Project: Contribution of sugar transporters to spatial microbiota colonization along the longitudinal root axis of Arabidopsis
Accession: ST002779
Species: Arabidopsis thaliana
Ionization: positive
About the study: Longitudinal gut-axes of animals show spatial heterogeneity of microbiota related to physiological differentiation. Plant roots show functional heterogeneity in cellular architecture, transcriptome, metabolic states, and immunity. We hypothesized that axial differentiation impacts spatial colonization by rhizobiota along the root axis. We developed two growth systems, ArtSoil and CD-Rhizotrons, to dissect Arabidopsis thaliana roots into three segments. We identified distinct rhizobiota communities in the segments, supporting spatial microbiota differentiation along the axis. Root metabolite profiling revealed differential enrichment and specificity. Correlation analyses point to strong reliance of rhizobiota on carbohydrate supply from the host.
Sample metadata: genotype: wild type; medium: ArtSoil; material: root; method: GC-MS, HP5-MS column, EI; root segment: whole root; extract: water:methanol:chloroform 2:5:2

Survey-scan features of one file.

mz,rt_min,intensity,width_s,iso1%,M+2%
83.013,14.23,1.2e4,2,-,-
292.136,14.23,8.7e3,2,-,-
271.119,14.23,8.6e3,2,-,-
231.122,14.23,7.4e3,2,-,-
345.139,14.23,7.0e3,2,35,-
203.092,14.23,4.5e3,3,-,-
130.062,14.23,3.9e3,2,-,-
248.104,14.23,3.6e3,2,-,-
220.098,14.23,3.6e3,4,-,-
264.111,14.23,1.5e4,2,25,9
131.071,14.25,4.8e3,1,-,-
189.082,14.27,4.1e3,1,-,-
207.034,14.27,2.1e4,2,19,-
281.053,14.27,1.8e4,2,-,-
295.105,14.27,1.8e4,2,32,16
369.125,14.27,9.2e3,2,40,26
133.041,14.27,7.4e3,2,-,-
282.053,14.27,5.3e3,2,-,-
355.072,14.27,4.8e3,2,37,23
205.103,14.27,4.5e3,2,-,-
341.021,14.27,4.2e3,2,-,-
117.038,14.28,1.0e4,3,10,13
345.174,14.29,5.1e3,1,33,-
128.051,14.30,3.8e3,2,-,-
130.063,14.31,1.7e4,2,-,-
227.102,14.31,1.2e4,2,-,-
84.028,14.31,8.5e3,2,11,-
202.106,14.31,5.3e3,2,-,-
188.092,14.31,5.1e3,2,-,-
102.046,14.31,4.8e3,2,-,-
155.062,14.31,4.3e3,2,-,-
186.075,14.31,4.3e3,2,-,-
170.044,14.31,3.8e3,2,-,-
156.027,14.31,3.9e3,2,-,-
204.101,14.35,2.5e4,2,-,-
361.171,14.35,2.4e4,2,32,16
110.022,14.35,2.3e4,2,7,-
191.093,14.35,1.8e4,2,19,10
218.110,14.35,1.1e4,2,-,-
169.069,14.35,6.9e3,2,-,-
331.166,14.35,6.7e3,2,-,-
243.122,14.35,6.5e3,2,-,-
205.104,14.35,6.3e3,2,-,-
271.120,14.35,4.2e3,2,-,-
133.015,14.36,5.7e3,5,-,-
133.049,14.36,5.1e3,2,-,-
305.142,14.36,4.4e3,3,-,-
130.058,14.36,4.2e3,2,-,-
333.172,14.36,3.7e3,2,-,-
129.069,14.36,1.2e4,1,-,-
143.053,14.36,5.7e3,3,-,-
131.037,14.36,9.2e3,7,-,-
305.144,14.36,4.5e3,2,-,-
231.094,14.37,4.7e3,1,-,-
246.109,14.37,3.9e3,2,-,-
157.033,14.37,2.9e4,2,-,-
316.106,14.37,2.4e4,2,25,-
157.064,14.37,2.1e4,2,-,-
129.039,14.37,1.7e4,3,-,-
245.104,14.37,1.0e4,2,-,-
288.143,14.38,5.5e3,2,28,-
172.097,14.40,4.5e3,3,-,-
103.057,14.41,3.2e4,2,11,6
364.180,14.41,1.1e4,2,32,14
277.148,14.41,1.1e4,2,28,16
189.080,14.41,1.0e4,2,23,-
173.088,14.41,5.4e3,1,-,-
201.098,14.41,3.7e3,2,-,-
129.067,14.41,5.0e3,1,-,-
163.064,14.46,3.8e3,2,-,-
305.143,14.46,2.4e4,2,-,-
365.165,14.46,1.1e4,2,37,19
306.146,14.46,9.4e3,2,-,-
206.108,14.46,9.0e3,2,-,-
221.092,14.46,8.1e3,2,-,-
345.138,14.46,7.4e3,2,34,-
301.131,14.46,6.0e3,2,-,-
163.068,14.46,4.4e3,2,-,-
207.104,14.46,4.3e3,2,-,-
299.243,14.46,3.6e3,2,25,-
406.184,14.46,3.5e3,2,41,-
247.118,14.46,3.4e4,1,22,10
129.066,14.46,2.8e4,1,-,-
117.039,14.46,2.7e4,2,-,-
220.099,14.46,1.6e4,2,-,-
89.042,14.46,1.5e4,3,10,-
435.184,14.46,1.1e4,2,34,-
375.154,14.46,7.5e3,1,-,-
85.030,14.46,5.3e3,2,-,-
233.101,14.46,4.2e3,2,26,-
197.067,14.46,3.8e3,2,-,-
133.047,14.47,3.2e4,2,-,-
319.157,14.47,2.5e4,2,29,17
204.098,14.47,2.0e4,2,-,-
191.091,14.47,1.9e4,2,-,-
143.056,14.47,1.3e4,2,-,-
61.012,14.47,8.1e3,2,-,-
230.111,14.47,7.5e3,2,-,-
361.138,14.47,7.0e3,1,30,-
169.068,14.47,6.6e3,2,-,-
